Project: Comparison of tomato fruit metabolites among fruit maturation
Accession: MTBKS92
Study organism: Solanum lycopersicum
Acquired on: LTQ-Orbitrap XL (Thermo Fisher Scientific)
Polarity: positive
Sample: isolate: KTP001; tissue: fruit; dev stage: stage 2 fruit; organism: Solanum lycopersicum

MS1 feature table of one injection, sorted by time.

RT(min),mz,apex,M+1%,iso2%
27.58,341.051,5.3e4,-,-
27.58,578.463,5.2e4,-,-
27.58,190.061,4.9e4,-,-
27.58,190.054,4.9e4,-,-
27.58,190.040,4.2e4,-,-
27.58,578.414,4.0e4,-,-
27.58,753.406,3.7e4,-,-
27.58,598.056,3.6e4,54,-
27.58,198.517,3.3e4,-,-
27.58,578.341,3.2e4,-,-
27.60,153.018,1.4e5,-,-
27.60,205.028,5.1e4,-,-
27.60,190.057,5.0e4,-,-
27.60,190.047,4.8e4,-,-
27.60,190.064,4.6e4,-,-
27.60,578.277,4.5e4,-,-
27.60,190.043,4.2e4,-,-
27.60,190.078,4.0e4,-,-
27.60,190.036,3.5e4,-,-
27.62,368.022,2.1e5,19,-
27.62,327.091,6.9e4,-,-
27.62,190.051,4.7e4,-,-
27.65,273.069,2.2e5,18,-
27.65,273.063,1.4e5,28,-
27.65,199.326,7.2e4,-,-
27.65,578.290,5.0e4,-,-
27.65,176.528,4.7e4,-,-
27.65,185.534,4.6e4,-,-
27.65,358.066,4.3e4,-,-
27.65,343.039,4.0e4,-,-
27.65,273.118,3.3e4,-,-
27.67,197.042,3.5e4,-,-
27.70,327.080,5.5e4,-,-
27.83,235.176,4.4e4,-,-
27.86,404.264,4.4e4,-,-
27.92,327.080,4.1e4,-,-
27.92,360.238,3.5e4,-,-
27.92,219.174,3.5e4,-,-
27.95,264.232,9.6e4,15,-
27.98,235.184,6.8e4,-,-
27.98,327.075,5.7e4,-,-
27.98,542.260,5.6e4,-,-
28.05,578.190,3.5e4,-,-
28.08,578.100,3.4e4,68,-
28.08,420.259,3.1e4,-,-
28.11,578.048,4.0e4,-,-
28.11,578.072,3.8e4,-,-
28.14,327.060,5.4e4,-,-
28.14,257.222,4.1e4,-,-
28.17,578.304,3.2e4,-,-
28.23,139.075,4.2e4,-,-
28.23,408.259,3.2e4,-,-
28.33,327.078,4.5e4,-,-
28.36,578.144,3.7e4,-,-
28.36,578.200,3.3e4,-,-
28.42,578.220,3.7e4,-,-
28.45,327.085,4.3e4,-,-
28.48,214.180,1.9e5,14,-
28.48,364.233,4.9e4,-,-
28.48,283.154,3.4e4,-,-
28.51,102.055,1.6e5,-,-
28.51,578.164,3.6e4,-,-
28.51,197.154,3.3e4,-,-
28.55,578.229,5.2e4,-,-
28.55,578.213,3.4e4,-,-
28.58,327.075,4.9e4,-,-
28.58,144.066,3.6e4,-,-
28.79,578.172,3.2e4,-,-
28.86,578.131,4.3e4,-,-
28.86,107.070,3.6e4,-,-
28.89,578.191,3.6e4,-,-
28.89,578.146,3.6e4,-,-
28.95,327.088,4.7e4,-,-
28.95,578.062,4.6e4,-,-
28.98,436.342,4.6e4,-,-
29.05,578.283,3.3e4,-,-
29.11,327.069,5.7e4,-,-
29.11,246.152,4.4e4,-,-
29.11,239.164,3.6e4,-,-
29.14,578.296,3.3e4,-,-
29.17,271.190,3.6e4,-,-
29.20,578.160,3.8e4,-,-
29.23,235.175,4.3e4,-,-
29.30,177.034,3.7e4,-,-
29.33,178.036,3.4e4,-,-
29.33,578.317,3.2e4,-,-
29.39,199.310,4.2e4,-,-
29.42,578.374,4.1e4,-,-
29.42,327.096,4.1e4,-,-
29.48,327.092,4.3e4,-,-
29.55,199.312,6.9e4,-,-
29.55,578.033,3.5e4,-,-
29.64,289.249,3.3e4,-,-
29.70,110.060,4.3e4,-,-
29.73,235.186,4.8e4,-,-
29.77,209.117,3.2e4,-,-
29.80,327.104,5.2e4,-,-
29.80,235.175,5.1e4,-,-
29.80,578.137,3.2e4,-,-
29.83,199.313,7.2e4,-,-
29.83,327.108,7.0e4,-,-
29.83,578.362,3.9e4,-,-
29.83,578.268,3.9e4,-,-
29.83,578.186,3.7e4,-,-
29.86,327.118,5.2e4,-,-
29.86,578.011,3.4e4,-,-
29.89,327.114,5.9e4,-,-
29.89,578.305,3.3e4,-,-
29.95,578.343,3.5e4,-,-
30.02,327.103,5.6e4,-,-
30.02,158.154,5.5e4,-,-
30.08,578.094,3.3e4,-,-
30.11,578.059,4.9e4,-,-
30.14,199.309,6.8e4,-,-
30.20,110.020,4.0e4,-,-
30.23,173.154,1.5e5,15,-
30.23,266.233,1.1e5,-,-
30.29,250.209,2.2e5,8,-
30.29,115.112,6.5e4,-,-
30.29,295.267,4.6e4,-,-
30.29,130.526,3.7e4,-,-
30.29,577.922,3.3e4,128,-
30.36,167.013,7.1e4,-,-
30.48,199.309,7.9e4,-,-
30.48,578.203,5.1e4,-,-
30.51,199.311,7.1e4,-,-
30.51,578.102,3.3e4,-,-
30.54,235.176,8.4e4,-,-
30.57,577.845,5.4e4,-,-
30.67,199.313,6.1e4,-,-
30.67,578.025,3.6e4,-,-
30.70,223.064,6.0e4,-,-
30.70,327.117,5.0e4,-,-
30.70,229.143,4.6e4,-,-
30.76,645.292,1.1e5,-,-
30.76,235.175,4.3e4,-,-
30.79,578.000,3.3e4,-,-
30.82,578.226,4.5e4,-,-
30.88,199.309,7.0e4,-,-
30.88,327.103,6.6e4,-,-
30.88,578.209,3.5e4,-,-
30.91,327.093,5.7e4,-,-
30.98,235.186,5.8e4,-,-
30.98,235.175,5.7e4,-,-
31.01,327.107,4.1e4,-,-
31.04,327.112,4.1e4,-,-
31.07,327.117,4.5e4,-,-
31.07,578.437,3.8e4,-,-
31.10,578.346,3.2e4,-,-
31.29,577.998,3.2e4,-,-
31.35,124.039,3.4e4,-,-
31.38,807.345,7.2e4,-,-
31.38,174.128,3.5e4,-,-
31.41,1092.987,2.2e5,-,-
31.41,1093.738,2.2e5,-,-
31.41,1094.239,1.0e5,-,-
31.41,171.138,3.2e4,-,-
31.44,818.412,8.7e4,-,-
31.44,199.307,8.6e4,-,-
31.44,577.842,6.6e4,-,-
31.44,577.864,5.8e4,-,-
31.44,327.092,5.7e4,-,-
31.44,577.947,4.2e4,-,-
31.44,201.112,3.7e4,-,-
31.44,577.878,3.7e4,-,-
31.44,198.508,3.3e4,-,-
31.44,472.247,3.2e4,-,-
31.47,327.109,6.8e4,-,-
31.47,201.008,4.9e4,-,-
31.47,578.018,3.4e4,-,-
31.47,577.982,3.3e4,-,-
31.47,125.060,3.3e4,-,-
31.47,190.053,3.3e4,-,-
31.50,1093.237,2.4e5,-,-
31.50,1092.736,1.1e5,-,-
31.50,199.303,7.7e4,-,-
31.50,577.821,3.4e4,58,-
31.50,285.170,3.2e4,-,-
31.53,123.080,1.4e5,-,-
31.53,611.287,1.2e5,-,-
31.53,1093.988,1.1e5,-,-
31.53,625.276,7.4e4,-,-
31.53,102.128,6.2e4,-,-
31.53,327.102,5.7e4,-,-
31.53,818.914,5.2e4,-,-
31.53,1118.723,4.8e4,-,-
31.53,1102.699,4.2e4,-,-
31.53,312.998,4.1e4,-,-
31.53,578.033,3.8e4,-,-
31.57,235.169,3.3e4,-,-
31.57,578.119,3.2e4,-,-
31.60,578.099,3.4e4,-,-
31.63,578.206,4.9e4,-,-
31.63,578.140,4.8e4,-,-
31.63,578.162,3.4e4,-,-
31.66,327.086,5.1e4,-,-
31.72,578.057,4.4e4,-,-
31.72,577.960,3.7e4,-,-
31.79,157.086,5.7e4,-,-
31.82,195.088,2.4e5,-,-
